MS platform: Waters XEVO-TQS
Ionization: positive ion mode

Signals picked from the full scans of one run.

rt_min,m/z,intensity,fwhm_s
11.11,351.077,7.4e6,303
11.11,350.762,7.4e6,237
11.11,364.499,5.0e6,86
11.11,212.248,4.5e6,24
11.18,364.688,6.5e6,118
11.18,409.553,4.0e6,42
11.25,498.586,4.2e6,38
11.28,430.536,4.3e6,16
11.28,347.422,4.2e6,22
11.28,212.311,4.0e6,20
11.31,142.039,7.4e6,245
11.31,350.825,7.3e6,285
11.31,142.102,6.6e6,104
11.31,364.814,5.5e6,172
11.31,498.901,5.5e6,72
11.31,498.712,4.2e6,10
11.35,365.066,5.8e6,144
11.35,350.510,5.8e6,128
11.38,373.762,4.0e6,14
11.41,278.483,3.6e6,8
11.45,141.850,6.9e6,267
11.45,211.996,3.4e6,20
11.45,232.794,3.4e6,20
11.48,182.754,8.3e6,273
11.48,141.661,5.7e6,104
11.48,125.904,4.0e6,14
11.51,182.943,9.0e6,293
11.51,183.195,7.8e6,283
11.51,364.562,5.6e6,90
11.51,359.521,4.7e6,30
11.51,173.111,3.8e6,34
11.51,318.183,3.8e6,68
11.55,365.255,4.8e6,96
11.58,141.472,4.5e6,78
11.58,318.057,4.1e6,24
11.61,141.724,5.9e6,114
11.61,499.153,5.4e6,70
11.61,350.447,4.4e6,126
11.61,328.329,3.1e6,28
11.65,141.913,7.3e6,259
11.65,232.983,3.5e6,10
11.68,182.628,7.1e6,273
11.68,173.048,3.5e6,72
11.68,228.319,3.2e6,78
11.72,183.132,8.7e6,265
11.72,364.877,5.7e6,142
11.75,183.069,9.6e6,285
11.75,241.238,3.6e6,30
11.75,173.174,3.0e6,18
11.78,182.880,9.3e6,277
11.78,227.878,3.6e6,12
11.78,241.049,3.6e6,18
11.82,365.318,3.8e6,74
11.85,126.030,3.3e6,14
11.85,373.825,3.0e6,34
11.88,182.439,5.3e6,84
11.88,114.370,3.2e6,56
11.92,352.779,3.8e6,66
11.92,352.968,3.4e6,16
11.92,317.931,3.2e6,76
11.92,345.658,3.1e6,22
11.92,346.666,2.8e6,26
11.95,141.409,4.6e6,58
11.95,352.527,2.7e6,58
11.98,212.311,3.5e6,20
11.98,172.733,3.4e6,62
11.98,167.124,3.4e6,22
11.98,164.224,3.2e6,38
12.02,182.817,9.1e6,289
12.02,232.920,2.7e6,12
12.02,125.715,2.6e6,30
12.05,318.309,3.3e6,58
12.05,154.707,2.3e6,46
12.08,182.565,7.4e6,259
12.08,183.321,4.0e6,86
12.08,317.994,2.8e6,56
12.08,164.035,2.8e6,22
12.08,126.219,2.6e6,16
12.08,233.046,2.3e6,14
12.12,125.841,3.0e6,22
12.12,154.771,2.9e6,42
12.12,166.934,2.9e6,16
12.12,112.983,2.8e6,22
12.15,173.174,3.1e6,44
12.15,241.049,2.7e6,12
12.15,166.682,2.7e6,42
12.18,172.796,3.3e6,68
12.18,172.544,3.3e6,40
12.18,172.607,2.6e6,48
12.22,183.006,9.0e6,281
12.22,182.691,8.5e6,289
12.22,182.502,6.2e6,154
12.22,249.116,3.0e6,52
12.22,173.111,2.9e6,38
12.22,155.023,2.7e6,30
12.22,374.581,2.4e6,24
12.22,112.668,2.4e6,16
12.22,244.956,2.1e6,26
12.25,183.258,6.1e6,172
12.25,163.909,2.9e6,14
